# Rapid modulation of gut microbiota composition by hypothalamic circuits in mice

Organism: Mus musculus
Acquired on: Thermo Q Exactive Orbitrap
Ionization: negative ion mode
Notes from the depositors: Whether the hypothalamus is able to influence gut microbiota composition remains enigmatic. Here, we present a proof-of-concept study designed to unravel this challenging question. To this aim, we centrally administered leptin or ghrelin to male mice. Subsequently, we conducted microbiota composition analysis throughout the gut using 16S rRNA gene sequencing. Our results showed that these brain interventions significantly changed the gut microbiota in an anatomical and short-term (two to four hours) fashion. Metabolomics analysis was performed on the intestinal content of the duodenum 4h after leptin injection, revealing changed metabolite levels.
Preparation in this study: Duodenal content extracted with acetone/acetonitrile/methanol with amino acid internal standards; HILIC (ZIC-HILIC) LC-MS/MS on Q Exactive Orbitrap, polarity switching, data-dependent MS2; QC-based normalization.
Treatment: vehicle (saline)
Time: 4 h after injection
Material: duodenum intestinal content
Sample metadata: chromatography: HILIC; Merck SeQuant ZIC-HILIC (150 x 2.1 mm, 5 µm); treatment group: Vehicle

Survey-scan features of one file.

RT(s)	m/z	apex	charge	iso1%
1766	165.0568	1.9e4	-	-
1770	125.0005	4.5e4	-	-
1770	113.0563	2.2e4	-	-
1773	82.9724	4.4e5	-	-
1773	121.9526	3.4e4	-	-
1773	453.2859	3.4e4	-	-
1773	127.0051	2.7e4	-	-
1773	137.0117	1.9e4	-	-
1776	191.1084	3.2e4	-	-
1776	124.0416	2.6e4	-	-
1776	197.0436	2.2e4	-	-
1779	255.0296	2.3e4	-	-
1782	91.0285	1.5e5	-	-
1782	140.0113	5.2e4	-	-
1782	189.8630	2.6e4	-	-
1782	174.9786	1.7e4	-	-
1786	135.9899	2.3e4	-	-
1789	182.9732	5.7e4	-	-
1789	229.0864	4.6e4	-	-
1789	99.9268	2.6e4	-	-
1789	322.8391	2.1e4	-	-
1792	146.9611	4.6e4	-	-
1792	99.0096	2.9e4	-	-
1792	368.2810	2.2e4	-	-
1792	210.8434	2.2e4	-	-
1792	194.9244	1.8e4	-	-
1792	152.0112	1.7e4	-	-
1795	98.0258	2.6e4	-	-
1795	115.0414	2.5e4	-	-
1795	154.0522	2.3e4	-	-
1795	175.0624	2.2e4	-	-
1798	132.9931	7.5e5	1	2
1798	82.9724	4.5e5	-	-
1798	113.0258	3.1e4	-	-
1798	169.0154	2.7e4	-	-
1798	226.0652	2.6e4	-	-
1798	424.1776	1.8e4	-	-
1798	162.9138	1.6e4	-	-
1802	182.9219	7.1e4	-	-
1802	140.0114	6.5e4	-	-
